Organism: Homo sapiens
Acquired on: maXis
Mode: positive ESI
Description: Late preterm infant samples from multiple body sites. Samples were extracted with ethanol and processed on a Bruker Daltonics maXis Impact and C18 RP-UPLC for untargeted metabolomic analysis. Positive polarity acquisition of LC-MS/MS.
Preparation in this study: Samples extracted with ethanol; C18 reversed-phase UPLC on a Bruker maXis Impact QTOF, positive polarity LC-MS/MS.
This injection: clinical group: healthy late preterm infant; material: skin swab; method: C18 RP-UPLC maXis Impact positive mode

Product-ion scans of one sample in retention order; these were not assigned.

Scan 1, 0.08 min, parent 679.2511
Peak m/z  int
337.1070  5034
338.1086  1143
365.1380  10000
366.1392  2252

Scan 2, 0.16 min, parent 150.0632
Peak m/z  int
77.0371  1610
90.9030  428
95.0487  2854
105.0336  10000
106.0384  826

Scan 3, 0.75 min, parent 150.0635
Peak m/z  int
77.0382  1727
95.0492  3022
105.0347  10000
106.0401  507

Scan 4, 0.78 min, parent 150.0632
Peak m/z  int
77.0371  1340
95.0478  2440
105.0346  10000
106.0404  810

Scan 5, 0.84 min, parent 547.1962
Peak m/z  int
233.0779  1444
337.1048  10000
338.1095  2144

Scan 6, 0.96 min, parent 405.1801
Peak m/z  int
181.0515  1047
199.0644  4185
217.0747  10000
218.0780  770
227.0604  986
235.0855  3801
245.0703  8311
246.0740  589
263.0804  4668
341.1633  506

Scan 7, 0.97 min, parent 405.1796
Peak m/z  int
181.0533  516
199.0640  4187
200.0660  403
217.0753  10000
218.0792  920
227.0591  556
235.0858  2979
245.0696  7393
246.0708  576
263.0799  3506
264.0825  425
341.1600  512
359.1703  420

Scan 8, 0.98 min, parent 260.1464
Peak m/z  int
118.0448  2296
125.0946  909
127.0506  1505
143.1095  495
144.0616  1554
145.0148  469
151.0661  478
155.0375  639
162.0824  883
171.0858  10000
180.0901  5371
199.0646  1603
217.0757  4978
235.0863  1261

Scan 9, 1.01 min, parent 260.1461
Peak m/z  int
118.0456  1606
125.0911  902
127.0523  1304
143.1072  652
144.0611  1152
162.0816  1362
171.0863  10000
180.0910  3364
181.0525  599
191.0572  638
199.0659  1238
215.0251  1185
217.0735  4443
235.0845  1271

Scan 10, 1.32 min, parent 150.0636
Peak m/z  int
77.0348  640
95.0476  2517
96.0520  430
105.0347  10000
106.0384  551
150.0653  540

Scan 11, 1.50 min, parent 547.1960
Peak m/z  int
233.0785  1738
337.1051  10000
338.1084  1826

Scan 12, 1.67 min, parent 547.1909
Peak m/z  int
233.0777  1416
337.1053  10000
338.1074  2019

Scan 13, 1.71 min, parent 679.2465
Peak m/z  int
337.1042  5029
338.1068  1281
365.1353  10000
366.1364  2336

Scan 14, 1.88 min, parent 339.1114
Peak m/z  int
105.0331  2483
151.0387  538
163.0699  844
215.0250  1016
233.0783  710
337.1054  10000

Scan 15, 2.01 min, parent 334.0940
Peak m/z  int
105.0325  2646
149.0583  10000
150.0617  929
215.0188  470

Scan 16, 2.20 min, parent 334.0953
Peak m/z  int
105.0333  2732
149.0592  10000
150.0623  1392
215.0203  626

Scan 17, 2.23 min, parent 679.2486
Peak m/z  int
337.1039  5596
338.1082  1510
365.1357  10000
366.1402  2091

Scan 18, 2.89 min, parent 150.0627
Peak m/z  int
77.0371  2039
95.0473  2194
96.0460  523
105.0354  10000
106.0437  637

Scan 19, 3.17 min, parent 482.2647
Peak m/z  int
151.0405  3219
181.0491  6256
182.0540  2134
205.0856  2730
249.1132  1428
267.0533  1537
267.1591  3633
482.2672  10000

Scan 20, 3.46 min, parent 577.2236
Peak m/z  int
261.1091  816
263.1223  476
265.1399  825
267.1570  6079
268.1616  270
337.1044  3716
338.1092  506
365.1351  2590
366.1363  589
577.2236  10000

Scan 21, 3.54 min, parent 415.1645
Peak m/z  int
189.0422  576
209.0480  484
227.0593  2295
245.0699  8496
246.0753  612
263.0794  10000
264.0832  1256
281.0934  868
415.1659  555

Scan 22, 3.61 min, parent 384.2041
Peak m/z  int
107.0497  2013
149.0632  2773
245.0715  1997
251.0824  1420
263.0837  1453
381.2202  1370
381.6952  1650
382.2005  1947
384.2068  10000

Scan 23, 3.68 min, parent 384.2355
Peak m/z  int
105.0330  6494
149.0591  4805
160.9899  610
163.0275  1215
179.0013  1161
197.0133  2832
215.0218  6250
230.0715  1125
267.0555  4988
268.0585  545
282.0839  10000
283.0857  663
285.0654  4568
371.0806  1025

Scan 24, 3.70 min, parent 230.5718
Peak m/z  int
77.0376  521
95.0484  1033
105.0331  9946
106.0369  1033
149.0591  5933
150.0620  947
160.9908  1274
163.0273  566
179.0014  3508
181.0371  478
197.0120  6206
198.0157  563
215.0225  10000
216.0265  912

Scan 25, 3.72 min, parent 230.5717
Peak m/z  int
77.0377  663
95.0479  1174
105.0333  10000
106.0363  1028
149.0593  5054
150.0634  726
160.9909  1328
163.0265  601
179.0013  3333
197.0120  6387
198.0158  633
215.0228  9150
216.0265  933

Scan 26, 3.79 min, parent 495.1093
Peak m/z  int
151.0389  2051
179.0025  1466
181.0490  1508
197.0136  2744
215.0218  4070
267.0544  6201
268.0557  744
285.0226  1129
285.0653  10000
286.0693  919
301.0966  3738
303.0305  4639
305.0276  1467
319.1062  966

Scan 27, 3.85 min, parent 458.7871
Peak m/z  int
105.0343  581
133.0865  815
177.1134  406
197.0118  680
215.0230  624
233.0788  10000
234.0855  473
247.0882  561
249.1472  2593
251.1616  2590
285.0688  481

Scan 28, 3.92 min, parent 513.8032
Peak m/z  int
89.0583  7800
133.0858  10000
144.0761  1944
177.1136  3911
215.0175  1966
233.0783  9615
283.0289  3226
283.0500  3845
285.0656  3824
303.1254  2500
305.1360  7821
511.2502  1795

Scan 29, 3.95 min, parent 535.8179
Peak m/z  int
89.0591  5307
133.0856  10000
134.0899  1265
144.0767  2820
177.1131  5612
188.1067  1177
215.0282  2427
221.1385  2253
233.0727  1890
267.0535  1323
323.1491  1323
325.1275  2661
337.1092  1919
338.1166  1527

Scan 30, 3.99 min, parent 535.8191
Peak m/z  int
89.0595  6816
102.0664  3391
124.0796  3789
133.0854  10000
144.0745  2612
177.1122  3789
233.0769  2354
251.1579  2629
259.0836  3374
267.1627  2024
285.0657  2959
325.1292  5361
325.1959  2094
337.1088  3962

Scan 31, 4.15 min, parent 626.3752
Peak m/z  int
541.0059  1141
559.0263  464
622.0215  450
623.0308  10000
624.0333  2302

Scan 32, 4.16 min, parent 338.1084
Peak m/z  int
197.0124  5317
215.0226  6612
233.0786  2176
267.0526  4876
338.1092  10000

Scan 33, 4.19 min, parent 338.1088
Peak m/z  int
163.0296  4017
167.0683  3562
181.0423  3469
197.0123  5021
215.0189  5294
247.0851  4062
285.0667  6846
336.1824  8079
338.1086  10000

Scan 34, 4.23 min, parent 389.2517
Peak m/z  int
149.0609  556
179.0028  353
215.0233  1519
217.0792  547
285.0623  459
387.2370  958
389.2495  10000

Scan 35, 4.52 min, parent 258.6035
Peak m/z  int
95.0482  566
105.0329  10000
106.0363  922
160.9914  1114
163.0757  3730
164.0782  564
179.0018  2544
197.0122  4998
198.0156  432
211.0272  542
215.0233  7607
216.0278  677
233.0341  529

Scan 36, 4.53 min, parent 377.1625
Peak m/z  int
105.0328  2598
179.0021  897
191.0596  430
197.0123  1919
209.0704  660
215.0237  3384
258.1015  10000
259.1026  453
295.0856  1721
313.0968  2571

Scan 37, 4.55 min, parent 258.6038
Peak m/z  int
105.0330  10000
106.0357  884
160.9903  1012
163.0761  3508
164.0798  643
179.0024  2781
197.0131  4846
198.0183  406
211.0291  455
215.0232  7471
216.0252  695
233.0356  573

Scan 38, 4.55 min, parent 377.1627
Peak m/z  int
105.0333  2333
160.9917  404
179.0021  1094
191.0598  475
197.0125  2732
209.0699  783
215.0242  3738
233.0363  464
258.1016  10000
259.1052  622
295.0854  1503
313.0959  2122

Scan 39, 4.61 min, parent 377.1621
Peak m/z  int
105.0330  1833
145.0696  699
160.9914  695
179.0019  1902
191.0592  986
197.0127  3210
197.0838  2338
206.0878  1077
209.0697  996
215.0233  5815
258.1019  10000
277.0753  823
295.0860  4353
313.0959  2494

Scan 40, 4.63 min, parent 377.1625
Peak m/z  int
105.0332  2505
145.0697  781
160.9915  778
179.0021  2223
191.0591  1033
197.0123  4268
197.0836  1981
206.0888  1296
209.0692  1146
215.0230  7251
258.1020  10000
277.0756  573
295.0864  4861
313.0959  2576

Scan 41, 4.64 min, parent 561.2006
Peak m/z  int
179.0026  902
197.0118  2620
215.0226  3718
255.0565  626
261.1111  1581
295.0855  4194
296.0892  851
313.0961  5454
314.0983  783
323.0801  10000
324.0844  1665
341.0912  8247
342.0935  1165
515.1940  598

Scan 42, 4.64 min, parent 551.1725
Peak m/z  int
179.0030  1151
197.0128  2598
215.0239  4109
255.0556  964
277.0730  1000
295.0856  6108
296.0911  923
313.0561  2004
313.0972  9805
314.1001  1225
331.0636  10000
332.0661  1406
333.0602  3108
515.1973  1152

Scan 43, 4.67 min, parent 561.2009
Peak m/z  int
197.0136  1678
215.0236  3826
261.1098  3398
295.0847  5186
296.0914  994
313.0963  5967
314.0997  1047
321.1677  1070
323.0807  10000
324.0839  1614
337.1068  994
341.0902  8545
342.0950  2573
353.2304  2708

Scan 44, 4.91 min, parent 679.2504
Peak m/z  int
285.1064  629
337.1053  6929
338.1084  1514
351.2151  980
365.1375  10000
366.1419  2832

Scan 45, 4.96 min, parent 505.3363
Peak m/z  int
233.0797  1519
234.0796  276
261.1119  607
262.1130  317
267.1590  536
285.0692  341
293.1715  573
313.0670  382
503.2822  338
505.3347  10000

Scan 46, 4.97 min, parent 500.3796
Peak m/z  int
233.0780  955
261.1102  10000
262.1132  1239
437.1823  618
498.1971  537

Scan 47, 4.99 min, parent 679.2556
Peak m/z  int
177.0310  427
332.1040  940
337.1058  7207
338.1098  964
351.2129  1125
365.1374  10000
366.1409  2181
367.1182  1420

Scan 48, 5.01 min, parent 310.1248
Peak m/z  int
71.0116  910
100.0213  924
116.0164  3181
118.0319  1658
166.9564  10000
184.9683  831

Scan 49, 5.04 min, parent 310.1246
Peak m/z  int
71.0120  1180
100.0197  1588
105.0324  811
116.0151  3066
118.0316  2445
131.0854  552
151.1114  777
166.9564  10000
168.9514  449
184.9668  967
197.0122  541
198.8252  454

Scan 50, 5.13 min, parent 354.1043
Peak m/z  int
149.0636  2614
215.0235  4681
267.1239  5259
354.1057  10000

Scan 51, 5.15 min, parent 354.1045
Peak m/z  int
149.0620  3143
215.0224  5361
267.1231  2951
352.2221  2951
354.1070  10000

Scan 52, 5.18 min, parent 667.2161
Peak m/z  int
337.1057  5762
338.1096  1570
351.1859  616
353.1018  10000
354.1032  2025

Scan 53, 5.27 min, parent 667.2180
Peak m/z  int
185.1320  692
209.1324  512
227.1458  2800
287.1628  859
335.2208  602
337.1063  8535
338.1107  1315
353.1003  10000
354.1053  2205
429.1880  689
489.2115  1422
549.2317  2184
609.2501  4583
610.2590  898

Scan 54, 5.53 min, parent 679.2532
Peak m/z  int
337.1062  5337
338.1122  1099
365.1382  10000
366.1416  1791

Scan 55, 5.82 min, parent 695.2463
Peak m/z  int
337.1071  2791
338.1104  725
381.1324  10000
382.1363  2379
383.1345  429

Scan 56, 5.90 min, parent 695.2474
Peak m/z  int
337.1058  3174
338.1113  865
381.1336  10000
382.1364  1780
693.4431  524

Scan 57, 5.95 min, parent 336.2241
Peak m/z  int
105.0339  5361
106.0364  478
149.0604  10000
150.0633  1683
151.0670  1005
160.9940  847
179.0035  1787
197.0147  4475
215.0239  5815
216.0244  467
241.0422  424
267.0541  994
285.0665  1624
286.0669  473

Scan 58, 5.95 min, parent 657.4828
Peak m/z  int
117.0897  565
149.0588  501
225.1112  475
227.1311  1464
334.0964  1151
337.1082  6040
338.1103  9600
339.1129  10000
340.1152  5732
341.1166  1002
341.1955  5688
342.2012  890
397.2303  676
469.2413  531

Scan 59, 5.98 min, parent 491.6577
Peak m/z  int
105.0333  2776
149.0602  4998
150.0634  511
197.0134  561
215.0241  939
267.0557  531
285.0663  818
334.0981  10000
335.1011  1310
371.0828  1139
389.0931  915
475.1087  2749
476.1125  803

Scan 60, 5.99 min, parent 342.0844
Peak m/z  int
95.0481  547
105.0334  10000
106.0366  794
149.0600  7959
150.0630  608
150.9846  2034
168.9955  1011
194.9755  477
195.0113  1236
212.9853  1890
230.9967  734
239.0014  2135
265.0061  567
283.0283  2357
